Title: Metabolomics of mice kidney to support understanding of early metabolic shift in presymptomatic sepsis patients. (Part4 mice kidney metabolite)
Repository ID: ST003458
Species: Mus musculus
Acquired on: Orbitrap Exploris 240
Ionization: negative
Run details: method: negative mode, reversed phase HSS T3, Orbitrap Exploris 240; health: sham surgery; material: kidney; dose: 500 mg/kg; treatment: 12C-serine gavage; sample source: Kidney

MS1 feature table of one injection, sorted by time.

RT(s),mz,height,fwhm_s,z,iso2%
105,145.014,1.1e5,6,-,-
105,170.833,7.6e4,12,-,-
105,269.879,7.6e4,7,-,-
105,101.024,7.4e4,7,-,-
105,248.904,6.2e4,9,-,-
105,279.908,5.1e4,7,-,-
105,271.876,4.8e4,6,-,-
105,201.136,1.3e5,3,-,-
105,289.936,5.7e4,7,-,-
105,231.871,4.9e4,11,-,-
106,134.865,2.7e5,6,-,-
106,155.874,1.9e5,6,-,-
106,229.874,1.5e5,11,-,-
106,157.872,1.3e5,5,-,-
106,136.863,1.0e5,6,-,-
107,230.115,1.2e5,4,-,-
107,180.973,8.1e4,27,-,-
108,227.115,2.3e5,3,1,-
108,261.109,1.3e5,4,-,-
108,342.087,7.1e4,3,-,-
108,175.025,5.4e4,4,-,-
109,322.045,3.1e5,4,1,-
109,223.109,1.7e5,3,-,-
109,267.099,6.4e4,2,-,-
109,227.104,5.0e4,3,-,-
109,251.115,4.5e4,3,-,-
110,270.010,3.1e5,3,-,-
110,400.055,3.1e5,3,1,-
110,403.141,2.2e5,2,-,-
110,251.973,1.8e5,3,-,-
110,330.072,1.4e5,3,-,-
110,242.934,1.1e5,4,-,-
110,349.120,1.1e5,3,-,-
110,653.939,1.0e5,3,-,-
110,373.927,1.0e5,4,1,-
110,241.945,9.9e4,3,-,-
110,299.136,9.7e4,6,-,-
110,286.062,9.5e4,2,-,-
110,303.005,8.6e4,3,-,-
110,278.049,7.5e4,3,-,-
110,324.036,6.7e4,3,-,-
110,307.000,6.5e4,4,-,-
110,242.015,6.4e4,3,-,-
110,198.994,6.2e4,3,-,-
110,253.971,6.2e4,3,-,-
110,349.867,5.5e4,11,-,-
110,243.942,5.3e4,3,-,-
110,345.045,5.3e4,3,-,-
110,218.013,5.2e4,3,-,-
110,87.925,5.1e4,5,-,-
110,284.992,5.1e4,3,-,-
110,89.941,5.0e4,3,-,-
110,417.938,5.0e4,3,-,-
110,361.010,4.7e4,3,-,-
110,168.963,4.5e4,3,-,-
110,446.061,2.7e5,3,1,-
110,250.965,2.4e5,3,-,-
110,143.935,1.0e5,24,-,-
110,170.871,9.7e4,26,-,-
110,318.953,8.2e4,4,-,-
110,128.878,8.1e4,15,-,-
110,103.920,7.5e4,4,-,-
110,273.972,7.5e4,4,-,-
110,276.913,7.4e4,4,-,-
110,252.962,7.0e4,4,-,-
110,258.999,6.6e4,3,-,-
110,278.910,6.1e4,5,-,-
110,158.908,5.5e4,11,-,-
110,213.918,5.2e4,5,-,-
110,436.032,5.1e4,3,-,-
110,157.931,5.0e4,12,-,-
110,319.961,4.7e4,3,-,-
110,232.041,4.6e4,3,-,-
110,338.830,4.5e4,11,-,-
111,102.949,2.5e5,16,-,-
111,328.982,2.1e5,4,1,-
111,240.937,1.6e5,5,-,-
111,164.836,1.2e5,15,-,-
111,126.881,1.1e5,15,-,-
111,582.866,1.0e5,4,1,-
111,276.139,8.4e4,3,-,-
111,374.987,6.9e4,4,-,-
111,172.868,6.9e4,21,-,-
112,348.859,1.8e5,28,-,-
112,236.930,7.2e4,25,-,-
113,304.869,1.8e5,28,-,-
113,549.168,1.4e5,3,-,-
113,239.903,9.3e4,14,-,-
113,456.024,8.4e4,3,-,-
113,274.859,7.2e4,28,-,-
113,323.029,6.5e4,3,-,-
113,257.914,5.4e4,14,-,-
113,455.016,4.9e4,3,-,-
114,187.109,6.1e4,3,-,-
114,329.966,1.4e5,3,-,-
114,348.026,7.7e4,3,-,-
114,303.913,7.1e4,13,-,-
114,173.093,6.3e4,3,-,-
114,303.029,4.5e4,3,-,-
115,272.173,1.1e5,3,-,-
115,465.787,8.7e4,14,1,10
115,271.141,6.0e4,2,-,-
115,172.830,5.1e4,14,-,-
115,162.893,5.0e4,26,-,-
116,219.845,2.2e5,12,-,-
116,229.874,1.7e5,13,-,-
116,195.811,1.6e5,13,-,-
116,101.941,1.4e5,24,-,-
116,223.902,9.2e4,13,-,-
116,199.805,9.1e4,11,-,-
116,272.958,8.4e4,3,-,-
116,258.978,8.0e4,3,-,-
116,248.904,7.1e4,13,-,-
116,128.035,6.7e4,4,-,-
116,304.984,5.5e4,3,-,-
116,252.916,4.9e4,10,-,-
116,226.901,4.9e4,12,-,-
116,284.926,4.5e4,3,-,-
117,178.018,1.9e5,3,-,-
117,285.120,1.1e5,4,-,-
117,275.918,7.2e4,13,-,-
117,250.929,6.2e4,3,-,-
117,309.919,6.0e4,3,-,-
117,260.958,4.7e4,2,-,-
117,333.121,1.1e5,3,1,-
117,136.910,8.5e4,23,-,-
117,244.167,6.9e4,3,-,-
117,221.947,5.1e4,13,-,-
118,257.819,1.2e5,12,-,-
118,261.109,1.2e5,4,-,-
119,327.965,2.5e5,4,1,-
119,197.808,1.9e5,14,-,-
119,144.923,1.5e5,7,-,-
119,173.926,1.4e5,12,-,-
119,255.822,1.2e5,12,-,-
119,337.994,1.2e5,4,1,-
119,85.947,1.1e5,6,-,-
119,119.908,9.8e4,6,-,-
119,353.913,8.4e4,3,-,-
119,283.856,7.3e4,9,-,-
119,133.907,6.8e4,14,-,-
119,101.934,6.8e4,4,-,-
119,355.910,6.7e4,4,-,-
119,340.943,5.9e4,4,-,-
119,321.930,5.6e4,4,-,-
119,115.921,5.5e4,6,-,-
119,134.895,5.1e4,8,-,-
119,163.897,4.9e4,4,-,-
119,102.934,6.9e4,11,-,-
119,230.843,5.4e4,9,-,-
120,221.842,1.5e5,12,-,-
120,228.846,8.6e4,11,-,-
120,285.853,5.1e4,9,-,-
121,180.900,1.1e5,14,-,-
121,336.859,1.0e5,14,-,-
121,511.792,9.5e4,13,-,-
121,307.856,8.9e4,14,-,-
121,338.859,5.3e4,12,-,-
121,494.790,4.9e4,13,-,-
122,163.847,2.4e5,10,-,-
122,161.850,2.4e5,10,-,-
122,209.834,1.8e5,10,-,-
122,219.863,1.5e5,11,-,-
122,163.941,1.4e5,27,-,-
122,199.899,1.4e5,13,-,-
122,238.875,1.1e5,13,-,-
122,213.873,8.7e4,9,-,-
122,133.907,8.3e4,3,-,-
122,134.988,8.1e4,26,-,-
122,265.890,7.8e4,11,-,-
122,165.844,7.5e4,9,-,-
122,91.912,6.4e4,14,-,-
122,231.871,6.4e4,12,-,-
122,242.887,4.7e4,9,-,-
122,187.874,1.8e5,9,-,-
122,129.867,1.3e5,11,-,-
122,123.902,1.3e5,24,-,-
122,153.913,1.2e5,13,-,-
122,179.936,1.1e5,14,-,-
122,189.870,1.1e5,10,-,-
122,293.885,8.9e4,12,-,-
122,148.879,8.8e4,14,-,-
122,143.884,8.7e4,9,-,-
122,123.878,8.3e4,10,-,-
122,210.879,5.9e4,10,-,-
122,656.715,5.5e4,9,1,19
122,220.909,4.6e4,13,-,-
122,240.872,4.6e4,12,-,-
125,171.896,5.7e4,12,-,-
125,188.949,3.0e5,5,-,-
125,187.978,2.9e5,5,-,-
125,227.973,2.5e5,4,-,-
125,229.972,2.1e5,5,-,-
125,185.963,2.0e5,4,-,-
125,203.014,1.9e5,5,-,-
125,221.012,1.7e5,4,-,-
125,144.959,1.6e5,6,-,-
125,420.916,1.5e5,6,1,-
125,233.947,1.4e5,10,-,-
125,464.942,1.4e5,5,-,-
